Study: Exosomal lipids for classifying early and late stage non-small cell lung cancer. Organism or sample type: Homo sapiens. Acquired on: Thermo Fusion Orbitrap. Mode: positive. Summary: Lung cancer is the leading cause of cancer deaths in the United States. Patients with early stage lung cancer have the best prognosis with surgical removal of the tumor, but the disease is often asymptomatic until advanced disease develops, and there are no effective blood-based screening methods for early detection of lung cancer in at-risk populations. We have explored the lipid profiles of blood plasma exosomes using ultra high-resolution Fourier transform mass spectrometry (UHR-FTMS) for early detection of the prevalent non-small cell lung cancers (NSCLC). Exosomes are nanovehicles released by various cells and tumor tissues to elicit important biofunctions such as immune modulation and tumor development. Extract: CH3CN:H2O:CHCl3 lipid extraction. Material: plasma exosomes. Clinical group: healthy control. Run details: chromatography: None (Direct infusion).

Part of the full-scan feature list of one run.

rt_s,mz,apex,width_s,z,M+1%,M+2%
324,619.351,2.3e2,29,-,-,-
330,215.073,1.9e3,35,-,-,-
353,338.342,8.5e6,22,-,-,-
353,548.504,2.2e6,151,1,36,6
353,647.459,9.4e5,108,1,46,12
353,553.459,3.6e5,167,-,-,-
353,475.415,1.4e5,44,-,-,-
353,604.566,1.4e5,44,1,53,-
353,562.519,1.2e5,60,-,-,-
353,594.509,1.1e5,65,-,-,-
353,412.434,8.9e4,211,-,-,-
353,868.812,8.6e4,65,-,-,-
353,612.496,8.4e4,65,-,-,-
353,299.314,6.0e4,141,-,-,-
353,222.157,5.8e4,92,-,-,-
353,538.431,5.8e4,22,-,-,-
353,689.694,5.6e4,87,-,-,-
353,275.162,5.3e4,75,-,-,-
353,254.248,5.3e4,48,-,-,-
353,450.379,5.2e4,33,-,-,-
353,315.309,4.9e4,135,-,-,-
353,545.457,3.9e4,38,-,-,-
359,219.174,2.9e6,54,1,16,-
359,810.601,9.1e5,33,-,-,-
359,195.138,1.2e5,43,-,-,-
359,259.167,7.7e4,27,-,-,-
359,180.138,7.5e4,54,-,-,-
359,203.143,7.0e4,86,-,-,-
359,569.433,6.6e4,135,-,-,-
359,223.096,6.0e4,92,-,-,-
359,223.169,5.3e4,38,-,-,-
359,732.744,5.3e4,22,-,-,-
359,565.502,5.2e4,48,-,-,-
359,669.558,5.1e4,22,-,-,-
359,620.561,5.1e4,38,-,-,-
359,769.593,4.7e4,44,-,-,-
359,240.152,4.7e4,70,-,-,-
359,540.535,4.6e4,27,-,-,-
359,518.317,4.6e4,22,-,-,-
359,270.243,4.4e4,65,-,-,-
359,296.258,4.4e4,54,-,-,-
359,310.201,4.4e4,118,-,-,-
364,682.640,6.1e4,264,-,-,-
364,532.369,5.9e4,173,-,-,-
364,648.577,5.5e4,178,-,-,-
364,878.810,5.0e4,81,-,-,-
364,306.277,4.9e4,75,-,-,-
364,592.494,4.9e4,38,-,-,-
364,372.259,4.9e4,70,-,-,-
364,491.410,4.3e4,49,-,-,-
369,876.801,2.1e5,38,-,-,-
369,372.347,6.2e4,270,-,-,-
369,739.650,5.6e4,44,-,-,-
369,488.343,5.3e4,167,-,-,-
369,489.394,5.2e4,71,-,-,-
369,1321.161,5.1e4,189,-,-,-
369,270.206,4.8e4,27,-,-,-
369,695.499,4.4e4,33,-,-,-
375,338.342,8.5e6,27,1,1,-
375,808.585,3.6e5,92,-,-,-
375,996.989,5.8e4,167,-,-,-
375,503.325,5.2e4,141,-,-,-
375,582.458,5.2e4,54,-,-,-
375,383.400,4.0e4,70,-,-,-
380,362.926,1.0e5,124,-,-,-
380,556.860,6.1e4,32,-,-,-
380,851.789,5.9e4,157,-,-,-
380,354.337,5.5e4,48,-,-,-
380,692.480,5.4e4,70,-,-,-
380,198.185,4.9e4,189,-,-,-
380,592.390,4.7e4,60,-,-,-
380,280.162,4.7e4,70,-,-,-
380,801.685,4.3e4,188,-,-,-
380,446.296,4.1e4,119,-,-,-
386,413.266,5.6e4,146,-,-,-
386,548.364,5.3e4,114,-,-,-
386,322.319,4.7e4,135,-,-,-
386,696.438,4.4e4,60,-,-,-
386,337.329,4.2e4,43,-,-,-
386,214.253,4.1e4,92,-,-,-
391,295.190,6.3e4,108,-,-,-
391,258.170,5.6e4,172,-,-,-
391,278.211,5.2e4,113,-,-,-
391,544.340,5.0e4,86,-,-,-
391,267.159,4.7e4,32,-,-,-
391,607.549,3.9e4,43,-,-,-
396,277.216,7.8e4,75,-,-,-
396,253.143,6.1e4,86,-,-,-
396,265.180,5.7e4,81,-,-,-
396,606.406,5.5e4,184,-,-,-
396,269.175,5.5e4,59,-,-,-
396,299.185,5.4e4,92,-,-,-
396,336.251,4.6e4,54,-,-,-
396,281.175,4.4e4,43,-,-,-
396,285.170,3.7e4,27,-,-,-
402,215.125,6.5e4,215,-,-,-
402,267.195,6.1e4,81,-,-,-
402,685.203,5.9e4,173,-,-,-
402,795.609,5.7e4,173,-,-,-
402,460.419,5.1e4,32,-,-,-
402,611.184,5.0e4,162,-,-,-
402,576.395,4.9e4,114,-,-,-
402,269.138,4.5e4,48,-,-,-
407,1010.923,5.3e4,75,-,-,-
413,1059.922,4.8e4,92,-,-,-
423,624.847,5.3e4,32,-,-,-
423,744.590,4.6e4,75,-,-,-
423,373.098,4.6e4,145,-,-,-
423,688.551,4.6e4,119,-,-,-
423,832.241,4.3e4,59,-,-,-
429,376.319,8.9e4,27,-,-,-
429,512.504,5.2e4,162,-,-,-
434,810.601,9.7e5,27,-,-,-
434,920.804,4.1e4,48,-,-,-
439,792.590,4.7e4,38,-,-,-
439,341.361,4.5e4,118,-,-,-
445,868.812,4.6e4,43,-,-,-
445,732.610,4.3e4,43,-,-,-
445,786.656,3.9e4,65,-,-,-
450,757.557,5.9e4,243,-,-,-
450,388.128,5.5e4,113,-,-,-
450,285.298,4.6e4,118,-,-,-
456,876.801,2.5e5,113,-,-,-
456,832.583,6.7e4,205,-,-,-
456,870.755,4.6e4,43,-,-,-
456,545.457,3.8e4,27,-,-,-
461,805.555,5.7e4,167,-,-,-
461,521.343,4.9e4,86,-,-,-
461,346.295,4.8e4,59,-,-,-
461,242.248,3.8e4,32,-,-,-
466,903.821,4.8e4,146,-,-,-
466,640.490,4.7e4,145,-,-,-
466,553.390,4.4e4,48,-,-,-
472,772.585,4.3e4,75,-,-,-
477,620.422,5.6e4,146,-,-,-
477,337.329,4.7e4,59,-,-,-
477,199.133,4.4e4,48,-,-,-
483,338.342,8.6e6,22,-,-,-
483,761.588,7.4e5,281,-,-,-
483,808.585,4.3e5,92,-,-,-
483,1329.065,5.7e4,156,-,-,-
483,695.499,5.7e4,124,-,-,-
483,739.651,5.5e4,108,-,-,-
483,1010.923,5.4e4,59,-,-,-
483,759.587,5.3e4,140,-,-,-
483,796.621,4.7e4,151,-,-,-
483,372.259,4.7e4,48,-,-,-
488,354.337,3.0e5,16,-,-,-
488,274.274,6.8e4,269,-,-,-
488,245.194,5.8e4,151,-,-,-
488,400.379,5.6e4,248,-,-,-
488,316.285,5.5e4,54,-,-,-
488,669.558,5.3e4,54,-,-,-
488,270.243,5.3e4,75,-,-,-
488,312.253,5.2e4,167,-,-,-
488,724.664,4.8e4,70,-,-,-
488,878.811,4.5e4,65,-,-,-
493,899.789,5.3e4,178,-,-,-
493,433.331,4.7e4,162,-,-,-
499,214.253,4.4e4,65,-,-,-
499,379.249,4.4e4,81,-,-,-
509,338.342,7.6e6,22,-,-,-
509,551.217,6.5e4,38,-,-,-
509,310.201,4.6e4,86,-,-,-
515,1213.201,8.9e4,54,-,-,-
515,837.620,4.7e4,75,-,-,-
520,359.204,6.2e4,259,-,-,-
526,1320.159,4.9e4,129,-,-,-
531,808.585,3.6e5,38,-,-,-
531,173.449,1.5e5,32,-,-,-
531,1329.218,7.4e4,259,1,100,-
536,525.374,5.9e4,145,-,-,-
536,742.574,4.8e4,54,-,-,-
542,810.601,8.9e5,38,-,-,-
542,881.757,6.0e4,54,-,-,-
542,735.573,5.7e4,211,-,-,-
542,602.375,5.5e4,129,-,-,-
542,278.211,5.0e4,75,-,-,-
542,620.422,5.0e4,43,-,-,-
553,503.410,5.5e4,54,-,-,-
553,280.162,4.5e4,129,-,-,-
558,837.620,5.0e4,48,-,-,-
569,195.138,5.5e4,140,-,-,-
574,876.801,2.3e5,65,-,-,-
574,222.157,5.2e4,135,-,-,-
574,880.745,5.1e4,65,-,-,-
574,365.303,4.6e4,92,-,-,-
585,735.573,4.6e4,27,-,-,-
601,808.585,3.9e5,48,-,-,-
606,1032.908,4.8e4,27,-,-,-
